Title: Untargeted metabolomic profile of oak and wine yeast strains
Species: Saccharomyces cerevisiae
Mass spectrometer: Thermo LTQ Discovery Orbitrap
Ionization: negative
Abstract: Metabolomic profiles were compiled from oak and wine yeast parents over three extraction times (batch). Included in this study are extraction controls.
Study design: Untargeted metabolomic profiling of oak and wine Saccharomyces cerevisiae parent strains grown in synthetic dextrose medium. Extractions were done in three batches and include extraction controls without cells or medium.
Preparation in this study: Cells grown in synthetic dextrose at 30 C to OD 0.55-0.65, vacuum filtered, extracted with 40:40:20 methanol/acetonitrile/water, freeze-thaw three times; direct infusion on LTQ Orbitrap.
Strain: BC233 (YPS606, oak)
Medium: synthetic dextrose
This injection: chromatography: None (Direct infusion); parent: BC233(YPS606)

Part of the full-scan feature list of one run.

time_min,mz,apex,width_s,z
0.34,81.642,2.8e4,5,-
0.34,656.727,1.7e5,4,-
0.34,72.957,6.0e4,6,-
0.34,72.940,5.5e4,6,-
0.34,272.830,3.5e4,8,-
0.35,164.129,8.4e4,7,-
0.35,164.058,8.0e4,3,-
0.35,164.089,7.2e4,3,-
0.35,164.095,6.7e4,6,-
0.35,72.944,6.3e4,2,-
0.35,326.547,5.6e4,5,-
0.35,128.960,3.8e4,3,-
0.35,311.297,3.5e4,6,-
0.35,158.971,3.0e4,7,-
0.36,656.621,3.4e5,5,-
0.36,656.296,3.3e5,4,-
0.36,164.082,9.7e4,5,-
0.36,164.112,7.0e4,4,-
0.36,72.934,6.2e4,13,-
0.36,304.850,5.9e4,11,-
0.36,164.075,5.5e4,2,-
0.36,72.914,5.0e4,5,-
0.36,72.913,4.6e4,5,-
0.36,288.876,4.3e4,12,-
0.36,241.218,3.8e4,16,-
0.37,656.600,2.7e5,2,-
0.37,164.051,8.0e4,3,-
0.37,72.908,5.5e4,6,-
0.37,72.906,5.1e4,5,-
0.37,306.817,3.8e4,6,-
0.37,251.098,3.6e4,9,-
0.38,656.156,5.1e5,2,-
0.38,655.881,1.0e5,2,-
0.38,164.026,9.4e4,3,-
0.38,290.843,5.6e4,14,-
0.38,77.970,4.4e4,8,-
0.38,194.035,4.0e4,8,-
0.38,174.909,3.9e4,11,-
0.38,72.899,3.1e4,5,-
0.38,656.473,4.7e5,2,-
0.38,164.119,8.4e4,20,-
0.38,198.906,6.5e4,7,-
0.38,154.916,6.4e4,5,-
0.38,256.855,6.0e4,9,-
0.38,256.865,3.6e4,3,-
0.38,225.008,3.6e4,6,-
0.38,367.218,3.4e4,3,-
0.39,236.862,3.0e5,12,-
0.39,336.819,7.9e4,7,-
0.39,327.303,6.3e4,2,-
0.39,72.904,5.3e4,6,-
0.39,216.956,4.4e4,13,-
0.39,308.928,3.7e4,3,-
0.39,178.061,3.1e4,3,-
0.40,656.786,3.9e5,2,-
0.40,656.918,2.5e5,5,-
0.40,276.855,1.5e5,14,-
0.40,164.186,7.8e4,3,-
0.40,164.213,7.1e4,3,-
0.40,164.199,6.4e4,7,-
0.40,73.007,5.1e4,4,-
0.41,656.612,3.2e5,6,-
0.41,147.068,1.1e5,8,-
0.41,164.202,1.1e5,4,-
0.41,318.902,1.0e5,12,-
0.41,72.981,7.5e4,4,-
0.41,72.962,6.9e4,6,-
0.41,72.985,4.8e4,2,-
0.41,72.966,4.7e4,9,-
0.41,72.979,4.6e4,6,-
0.42,157.064,1.7e5,17,-
0.42,115.017,1.1e5,15,-
0.42,211.061,9.8e4,12,-
0.42,196.963,9.3e4,9,-
0.42,238.860,8.9e4,6,-
0.42,657.380,8.0e4,4,-
0.42,164.243,7.7e4,3,-
0.42,73.002,7.2e4,3,-
0.42,72.977,6.8e4,5,-
0.42,72.988,6.5e4,4,-
0.42,72.994,5.9e4,4,-
0.42,164.177,5.8e4,6,-
0.42,164.270,5.8e4,2,-
0.42,485.712,4.6e4,9,-
0.42,72.993,4.2e4,3,-
0.42,73.010,3.9e4,3,-
0.42,73.027,2.9e4,3,-
0.42,352.226,2.8e4,3,-
0.42,265.149,2.8e4,5,-
0.42,73.006,2.5e4,3,-
0.42,656.760,3.6e5,3,-
0.42,173.105,2.4e5,21,-
0.42,656.843,2.2e5,6,-
0.42,358.801,1.2e5,10,-
0.42,159.007,1.2e5,13,-
0.42,657.275,1.2e5,5,-
0.42,164.231,1.1e5,3,-
0.42,270.850,1.0e5,9,-
0.42,164.181,9.6e4,4,-
0.42,164.218,9.5e4,4,-
0.42,320.845,9.5e4,13,-
0.42,164.194,8.7e4,8,-
0.42,72.975,6.0e4,4,-
0.42,333.000,5.0e4,10,-
0.42,73.014,4.6e4,2,-
0.42,278.853,4.3e4,13,-
0.43,656.643,3.2e5,4,3
0.43,304.871,7.9e4,14,-
0.43,164.209,7.8e4,5,-
0.43,72.982,7.5e4,6,-
0.43,164.189,6.7e4,4,-
0.43,72.972,5.1e4,7,-
0.44,656.230,3.9e5,2,-
0.45,656.485,3.2e5,4,-
0.45,326.554,9.3e4,4,-
0.45,164.142,9.3e4,4,-
0.45,164.137,6.9e4,4,-
0.45,230.951,6.0e4,14,-
0.45,382.819,5.7e4,14,-
0.45,72.970,5.1e4,7,-
0.46,220.888,7.3e5,16,-
0.46,656.431,3.6e5,7,-
0.46,342.827,1.8e5,13,-
0.46,160.950,1.2e5,12,-
0.46,164.093,9.1e4,6,-
0.46,72.931,5.4e4,7,-
0.46,77.970,5.2e4,6,-
0.46,72.895,4.7e4,6,-
0.46,656.346,3.9e5,4,-
0.46,164.085,1.3e5,4,-
0.46,164.017,7.0e4,3,-
0.46,164.012,5.1e4,3,-
0.46,270.882,4.4e4,2,-
0.46,194.035,3.0e4,3,-
0.46,81.643,2.7e4,8,-
0.47,164.069,1.2e5,7,-
0.47,164.024,7.7e4,4,-
0.47,72.923,7.2e4,7,-
0.47,72.905,6.4e4,4,-
0.47,279.003,4.0e4,13,-
0.47,326.533,3.0e4,4,-
0.47,232.927,2.9e4,5,-
0.48,326.569,2.0e5,7,-
0.48,656.037,1.1e5,7,-
0.48,164.145,9.4e4,8,-
0.48,72.949,6.6e4,5,-
0.48,172.930,4.7e4,15,-
0.48,317.026,3.9e4,18,-
0.48,240.881,3.8e4,20,-
0.49,655.993,3.1e5,1,-
0.49,656.027,2.1e5,3,-
0.49,655.958,1.8e5,5,-
0.49,326.559,1.4e5,2,-
0.49,116.960,1.1e5,15,-
0.49,164.021,8.7e4,5,-
0.49,163.994,7.2e4,8,-
0.49,164.000,6.4e4,3,-
0.49,655.760,5.6e4,4,-
0.49,72.902,5.4e4,6,-
0.49,72.893,5.2e4,7,-
0.49,164.038,4.7e4,4,-
0.49,72.897,4.7e4,4,-
0.49,72.887,4.4e4,9,-
0.49,72.891,4.2e4,5,-
0.49,376.815,3.6e4,5,-
0.50,222.886,9.1e4,15,-
0.50,164.095,8.1e4,2,-
0.50,72.927,7.9e4,4,-
0.50,164.108,6.3e4,7,-
0.50,164.047,6.3e4,6,-
0.50,72.931,5.7e4,12,-
0.50,72.920,5.5e4,6,-
0.50,72.922,5.4e4,12,-
0.50,657.338,2.3e4,3,-
0.51,164.044,1.0e5,6,-
0.51,164.088,7.7e4,6,-
0.51,164.061,5.0e4,4,-
0.51,344.825,3.8e4,7,-
0.51,302.928,2.1e5,18,-
0.51,354.833,5.1e4,13,-
0.51,72.988,2.9e4,4,-
0.52,656.066,3.3e5,3,-
0.52,656.270,3.1e5,8,2
0.52,164.041,1.1e5,2,-
0.52,164.028,1.1e5,10,-
0.52,195.087,9.5e4,21,-
0.52,164.033,9.1e4,11,-
0.52,72.911,7.5e4,3,-
0.52,72.902,7.2e4,8,-
0.52,72.905,6.9e4,6,-
0.52,72.908,6.7e4,12,-
0.52,323.191,4.6e4,8,-
0.52,163.987,4.1e4,5,-
0.52,72.881,3.4e4,8,-
0.53,138.942,1.0e5,18,-
0.53,164.116,8.6e4,7,-
0.53,164.186,8.2e4,4,-
0.53,164.197,6.6e4,3,-
0.53,326.613,6.5e4,5,-
0.53,332.853,6.0e4,16,-
